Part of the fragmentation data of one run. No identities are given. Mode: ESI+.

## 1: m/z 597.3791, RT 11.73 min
579.4656 100
541.1819 52
552.4200 51
551.1218 49
505.2872 31
538.3603 24
580.1667 24
553.2364 24
521.3676 23
355.2683 20
516.5712 20
506.1180 20
512.1046 20
534.4212 19
540.3079 19
485.0851 18
567.2568 16
456.4574 16
474.4412 15
574.9842 15
278.9884 13
412.3414 13
353.2234 13
578.7589 12
507.1467 11
565.3019 11
423.3129 11
495.2261 10
498.4345 10
510.2695 10
539.3586 10
381.4337 10
377.3564 10
462.0022 9
478.5023 9
489.4716 8

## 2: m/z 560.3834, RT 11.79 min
515.4236 100
487.3575 90
542.2737 51
543.4368 37
501.6591 20
327.2997 19
463.3798 17
497.3137 15
431.3728 13
221.1031 12
459.3649 12
400.7068 12
533.6481 11
197.0695 11
479.4136 11
461.3772 10
222.0208 9
369.1986 9
403.2762 9
470.1570 9
505.2064 8
265.1906 8
474.7972 8
500.4673 7
321.1867 7
415.3873 7
122.9609 6
253.0454 6
486.3886 5
488.3911 5
519.2170 5
254.2134 5
430.2044 5
471.9883 5
427.3262 5
457.3306 4

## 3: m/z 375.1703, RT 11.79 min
319.1081 100
375.1705 52
263.0455 51

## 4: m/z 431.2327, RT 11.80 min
319.1080 100
375.1703 63
263.0454 46
98.9838 10

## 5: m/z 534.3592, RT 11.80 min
377.1768 100
433.2390 89
376.1738 78
432.2362 48
489.3015 42
375.1708 18
488.2982 8
534.3625 7
431.2332 6
320.1107 3
195.0016 3
321.1122 3
474.8658 2
319.1003 2
316.9090 1
211.1097 1
234.1234 1
93.9546 1
349.9297 1
100.1226 1
195.8604 1

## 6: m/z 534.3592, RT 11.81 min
489.3428 100
488.3892 26
433.2855 21
432.2459 11
489.9587 6
487.4361 2
431.3069 2

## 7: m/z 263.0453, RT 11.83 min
245.1865 100
203.2239 14
243.9503 11
207.2013 10
183.1270 9
233.2663 8
187.1563 7
225.1837 7
165.0374 7
199.2381 7
141.1496 5
163.2130 3
175.0934 2

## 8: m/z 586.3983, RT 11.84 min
487.3466 100
545.2765 21
526.2700 19
431.3170 16
569.5115 13
568.5479 3
530.2686 3
452.5073 3
541.5369 3
540.6569 3
505.5745 3
550.6826 2
291.2379 2
542.3995 2
522.5798 2
563.2953 2
375.3315 2
485.2659 2
481.5574 2
432.8356 2
528.3849 2
496.2512 2
544.3872 2
405.3806 2
344.7549 2
523.4597 1
551.5250 1
383.2427 1
339.1542 1
495.4346 1
553.3030 1
567.8099 1
463.2441 1

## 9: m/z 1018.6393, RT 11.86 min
531.3105 100
532.2507 87
1018.6500 49
1001.7606 7
532.9537 5
982.4968 4
897.6991 4
937.7860 3
878.6034 3
870.6007 3
604.4337 3
1000.8950 3
385.1715 2
619.5381 2
894.5974 2
957.3591 2
933.2993 2
654.5897 2
990.5253 2
1003.6117 2
809.5380 1
530.3203 1
727.1749 1
872.4305 1
462.1022 1
534.3564 1
518.3077 1
749.4573 1

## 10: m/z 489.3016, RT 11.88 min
377.1765 100
376.1736 73
320.1111 26
321.1136 24
375.1668 13
319.1069 8
433.2422 5
249.7669 2
263.0337 2
305.3237 2
195.2083 2
110.8953 2

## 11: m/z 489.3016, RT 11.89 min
433.2921 100
432.3557 28
377.2181 12
376.2399 8
431.3968 3
375.2289 2
472.4744 1
434.4134 1

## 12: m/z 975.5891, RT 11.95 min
488.3074 100
487.2855 62
489.2981 62
376.1687 59
375.1378 54
432.2844 50
431.1748 36
433.1919 22
377.1853 19
320.1446 11
319.1346 10
919.4270 5
262.9159 4
264.0184 2
264.9766 2
321.1485 2
490.5855 1

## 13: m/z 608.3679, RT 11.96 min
590.3867 100
591.3024 57
548.3740 27
267.2082 26
552.3869 24
510.5056 15
535.4576 14
184.1012 14
563.5411 14
561.5506 13
572.6772 13
528.4906 11
553.3488 11
356.7417 11
492.3188 10
550.5125 9
537.0090 9
488.0659 8
566.3309 8
478.4209 8
521.2978 8
409.4802 7
545.1957 7
175.1042 7
509.4084 7
418.4772 7
578.5866 7
476.5040 7
448.4142 7
432.4516 6
349.9753 6
262.1845 6
422.0845 6
260.2691 6
489.5705 6
403.3479 5

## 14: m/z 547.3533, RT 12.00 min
502.2697 100
487.1920 30
530.3663 19
529.3406 15
488.3617 13
405.3011 7
501.1076 5
491.3129 3
362.2933 3
538.7784 3
503.4298 2
446.2744 2
489.2953 2
531.1224 2
432.2852 1
431.2814 1
484.4801 1

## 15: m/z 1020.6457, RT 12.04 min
534.3770 100
532.2026 81
945.7139 79
961.5708 72
1002.6143 66
881.4756 65
531.2897 61
768.4076 55
728.5371 49
938.7559 42
908.3364 30
1005.4257 29
976.5554 28
533.3380 27
977.8280 25
629.1880 25
368.3423 24
964.4875 23
799.7965 23
832.7186 22
890.6332 21
928.7159 20
490.4507 19
933.5330 18
873.3040 18
547.3613 17
736.2821 17
473.2729 16
387.2654 16
580.0967 12
930.7196 12
804.9865 12

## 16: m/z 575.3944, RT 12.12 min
127.1224 100
432.2332 25
376.1743 23
458.2333 12
375.1783 8
161.8327 7
400.7167 6
248.2835 6
314.1714 6
192.8645 5
207.0112 5
100.9701 5
153.9183 5

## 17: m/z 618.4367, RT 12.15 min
573.3775 100
560.3397 45
600.4263 30
519.2509 20
132.0636 11
555.3467 11
559.3467 10
601.5206 10
546.3171 9
574.4315 8
583.5145 8
545.4075 8
561.2440 6
529.3299 6
335.3113 6
520.3860 6
558.4763 5
345.2755 5
340.9131 5
587.2234 5
447.3441 4
463.5213 4
547.0336 4
517.4339 3
491.3520 3
485.4203 3
562.3938 3
455.2889 3
291.2336 3
497.4351 3
531.4720 3
544.3751 3
283.1787 3
591.3646 3
582.3508 3
183.1353 3

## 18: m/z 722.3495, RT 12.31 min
274.1746 100
173.1275 61
128.0700 23
116.0701 9
130.0855 7
242.1486 5
133.0851 3
185.1272 3
291.2312 2
147.1121 2
247.2041 2
184.0727 2
199.1428 1

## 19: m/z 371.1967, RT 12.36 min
215.0313 100
355.0487 60
328.9824 41
259.1224 39
158.9369 39
241.0673 15
353.2549 14
129.0114 13
146.9703 12
164.9810 8
315.1759 7
195.0534 7
210.9944 7
311.0574 5
295.0260 5
101.0662 4
354.3866 4
301.1530 3
271.0623 3
268.3111 3
111.0457 3
151.0654 2
215.8251 2
325.2001 2
326.2322 2
329.8988 2
335.1896 1
313.0941 1
285.1367 1
268.9590 1
327.1291 1
253.1481 1

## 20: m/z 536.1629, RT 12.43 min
299.0602 100
281.0497 75
149.0441 71
344.9745 34
415.0344 18
167.0545 15
359.0269 14
221.0831 12
184.0722 10
341.0158 9
326.9638 8
225.0415 8
223.0622 7
239.0935 7
147.0648 4
355.0688 3
283.0294 2
100.1117 1
399.0031 1
104.1067 1

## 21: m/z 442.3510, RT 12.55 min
397.3226 100
239.2130 87
383.3578 73
144.9717 46
245.2176 32
379.3380 30
424.2803 26
221.2181 25
263.3297 18
365.3651 16
271.1416 16
425.3704 13
270.2749 12
144.0949 10
151.1393 10
125.1594 9
281.3445 8
242.2315 8
165.1229 7
295.2375 7
137.0874 7
109.1169 6
337.2324 6
147.1849 5
157.0655 4
299.3746 4
407.2929 4
269.1874 4
161.1375 4
386.2552 4
361.4198 3
433.3409 3
184.0762 3
272.2542 3
284.3007 3
396.3031 3

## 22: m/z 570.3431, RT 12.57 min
552.4111 100
553.4432 12
184.0436 12
509.2599 8
185.0560 4
385.3637 4
550.3774 3
186.0569 3
570.3405 2
525.4661 2
311.3286 1
551.5243 1

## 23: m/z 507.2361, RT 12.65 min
195.0016 100
313.2721 64
176.9912 42
146.9811 35
415.2182 22
269.0388 12
489.2561 11
433.2313 10
353.2645 8
184.0717 7
361.2704 6
383.2507 5
104.1066 4
412.2522 3
466.7715 3
443.9469 3
500.3173 3
155.0101 3
92.1096 2
453.0487 2
385.3226 2
389.3198 2
135.8602 2
215.1228 2

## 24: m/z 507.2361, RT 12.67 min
489.3458 100
194.9635 44
415.2386 37
383.3480 33
490.3943 24
353.3306 15
462.3541 12
488.4157 10
449.3145 9
409.4875 8
420.3068 8
461.3826 7
433.3716 6
447.2484 6
176.8776 6
498.9083 6
408.4971 5
448.3942 5
335.2418 4
184.1602 4
400.2489 4
471.4882 4
247.1665 4
419.2519 4
422.1808 3
269.0491 3
405.3185 3
305.2352 3
377.3782 3
446.4074 3
197.1170 3
445.4221 3
240.0843 3
177.9507 2
425.2726 2
444.3278 2

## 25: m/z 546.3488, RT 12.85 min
529.4255 100
528.3726 89
184.0177 31
485.2239 15
185.0111 14
361.2958 11
501.3843 9
441.2588 7
186.0662 6
486.2362 4
483.4137 3
526.4059 3
403.3792 3
459.3217 2
405.4401 2
527.3878 1
362.1126 1
488.4128 1
503.4024 1
287.2934 1
168.0155 1
510.5209 1

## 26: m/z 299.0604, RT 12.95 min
249.0359 100
111.0435 62
268.2620 42
111.1171 37
95.0840 32
266.0886 31
110.0606 30
145.1361 29
97.9143 26
102.0721 26
98.0186 25

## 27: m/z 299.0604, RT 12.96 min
283.0504 100
281.1660 27
282.1774 12
239.1986 8
263.2737 7
254.2097 6
199.0509 5
253.2615 5
257.1462 3
255.0421 3
215.1927 3
225.1045 2
187.1301 2
264.2881 2
209.1119 2
221.1839 2
171.1270 1
279.3460 1
267.2321 1
185.2014 1
257.9590 1
183.1671 1
238.1992 1
284.0004 1
270.0823 1

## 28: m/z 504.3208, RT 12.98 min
487.2749 100
363.2458 74
361.2704 18
362.2526 18
486.3188 13
363.9178 4
487.9690 4
407.3437 2
459.2603 2
444.2285 1

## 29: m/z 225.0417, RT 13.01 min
207.1063 100
208.9722 55
179.1512 29
189.1572 14
182.9678 13
166.9826 10
161.1547 8
154.9755 8
165.1434 8
123.0561 7
207.9619 6
97.1105 6
197.1079 6
151.0603 5
109.0992 5
113.0953 5
137.0212 5
193.1739 4
139.0539 4
169.1627 3
165.9447 3
141.1312 3
105.1299 3
98.9776 2
149.0906 2
181.1422 2
125.1233 2
156.1981 2
171.0141 2
210.9897 1
153.0968 1
183.9533 1
197.7862 1
119.0782 1
206.0271 1

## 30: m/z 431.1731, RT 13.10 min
375.0885 100
335.1581 94
271.1544 34
318.9621 27
320.8827 21
279.0618 18
215.0646 12
241.1281 11
343.0198 7
353.2300 7
243.0928 6
159.1037 4
413.3553 3
222.9936 3
375.8948 2
311.3145 2
208.8895 2
213.2100 2
237.1661 2
210.9926 2
371.1789 2
368.3574 1
386.3782 1
121.1276 1
415.2733 1
281.1192 1
277.2053 1
319.8963 1
200.9912 1
367.2842 1

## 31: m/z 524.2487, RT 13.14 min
481.2021 100
506.2928 37
463.2158 19
339.2544 14
479.3286 10
163.8888 6
401.3348 5
482.2239 5
383.2365 5
419.2901 4
505.5204 4
507.2635 2
461.3636 2
464.2448 1
120.9266 1
437.3623 1
443.3593 1

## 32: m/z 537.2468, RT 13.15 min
301.0577 100
149.0441 99
299.0605 90
283.0469 77
417.0327 71
281.0499 66
300.0609 42
346.9730 36
184.0725 29
419.8510 27
151.0409 25
282.0500 23
361.0254 19
478.8660 18
167.0546 18
221.0817 15
150.0429 14
416.0358 14
344.9739 13
223.0643 11
343.0131 10
225.0440 9
322.9129 9
328.9609 9
359.0275 9
345.9757 8
415.0318 8
360.0279 7
239.0940 7
304.9026 7
104.1067 6
436.8457 6
482.1802 5
185.0766 4
388.7854 4
355.0723 4

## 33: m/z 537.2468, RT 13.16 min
521.1694 100
505.1513 37
520.2652 12
283.0401 9
281.0769 8
521.9189 5
493.4481 5
282.1421 5
480.4005 4
478.5430 2
433.2636 2
504.0586 2
299.0978 1
184.0628 1
475.4207 1

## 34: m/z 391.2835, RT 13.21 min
148.9343 100
279.1398 97
113.1429 29
166.9283 23
260.9772 20
71.0935 14
373.2849 8
346.2624 2
374.2258 2
331.0778 2
334.9655 2
345.3008 1
336.0518 1
310.2217 1
333.2169 1
280.0171 1

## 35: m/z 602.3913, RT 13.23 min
544.3551 100
584.3899 28
585.3718 17
543.2578 11
557.2770 8
542.2783 5
541.2451 4
559.2221 4
481.0088 4
504.3895 3
461.5168 3
350.8719 3
528.1386 3
583.3772 3
517.1255 3
596.1580 2
502.8781 2
539.4390 2
313.0216 2
343.2942 2
189.0603 2
505.4787 2
425.1510 2
473.1349 2
570.8133 2
428.2767 2
497.2219 2
229.2371 2
421.7483 2
498.2320 2
530.3104 1
566.6660 1
487.2754 1
548.6163 1
513.0197 1
550.2343 1

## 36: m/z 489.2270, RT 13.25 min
433.2838 100
471.2010 67
472.3573 34
432.3729 34
444.2807 30
445.4194 23
363.4338 16
429.3334 13
443.3305 11
431.3949 11
388.2767 10
377.2325 9
453.4739 9
447.3056 9
368.3014 8
480.9201 8
417.1030 8
426.3154 7
401.0793 7
273.0737 7
357.2768 6
215.1169 6
470.2845 6
415.2848 6
454.3443 5
360.3804 5
277.2207 5
185.1516 4
289.1741 4
328.2216 4
389.9892 4
327.3454 4
414.3514 4
400.0719 4
416.2912 4
325.3726 4

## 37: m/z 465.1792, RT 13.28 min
433.1915 100
387.2217 71
409.0968 22
447.5226 4
331.1411 4
433.9577 3
448.1727 2
377.1136 2
406.3280 2
420.3327 2
388.1767 2
405.4034 2
255.1231 1
369.2903 1

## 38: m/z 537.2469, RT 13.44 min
184.0723 100
300.0609 73
299.0605 66
149.0441 62
282.0505 55
281.0498 51
416.0353 49
104.1066 41
345.9746 17
150.0431 14
419.8514 14
167.0547 14
360.0266 13
478.8637 13
185.0762 13
344.9742 13
415.0362 11
221.0828 9
342.0177 9
222.0837 7
359.0275 7
223.0633 7
322.9138 7
519.3275 6
224.0639 6
105.1096 5
239.0942 5
518.3248 5
327.9650 5
341.0193 4
240.0928 4
508.8827 3
465.4689 2
101.0406 2
175.9195 2
305.8271 2

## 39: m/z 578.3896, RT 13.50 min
520.4135 100
479.1902 60
560.3412 45
561.3453 18
515.3223 9
184.0430 8
449.3586 7
517.3850 7
519.2667 6
480.5613 5
533.3593 5
339.2206 4
285.1331 4
522.3541 4
330.2410 3
392.0695 3
340.2637 3
448.5092 3
295.0525 3
530.4374 3
437.4022 3
514.4656 3
473.2258 3
543.3921 2
474.3657 2
494.1789 2
523.2343 2
534.4400 2
272.9696 2
201.2047 2
497.2925 2
546.2880 2
284.2355 2
419.3429 2
512.8625 2
542.3250 2

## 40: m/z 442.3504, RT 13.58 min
239.2000 100
383.2814 75
397.3301 71
144.9904 48
245.2180 38
221.1857 38
263.2996 19
424.3088 17
379.3063 13
270.2017 13
365.3631 12
281.3387 11
137.0618 11
271.1597 11
123.0482 11
165.1088 8
151.1532 8
109.0862 7
299.2751 7
144.0531 7
425.3378 6
111.0891 6
179.1589 6
283.3170 5
269.2074 5
95.1268 5
157.0306 5
295.2862 4
147.1721 4
361.3822 4
103.0877 4
239.8614 4
189.2386 3
175.1940 3
163.1428 3
316.2857 3

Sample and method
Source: Mus musculus
Acquired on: LTQ Orbitrap Velos Pro
Study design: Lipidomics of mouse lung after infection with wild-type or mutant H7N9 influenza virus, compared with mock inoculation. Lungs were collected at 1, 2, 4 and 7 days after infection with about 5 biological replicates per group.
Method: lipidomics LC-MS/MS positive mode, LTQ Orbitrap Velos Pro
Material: lung
Time: 2 days
Project: Mouse lung lipidomics response to a wild type infectious clone of H7N9 Influenza virus and mutants
MassIVE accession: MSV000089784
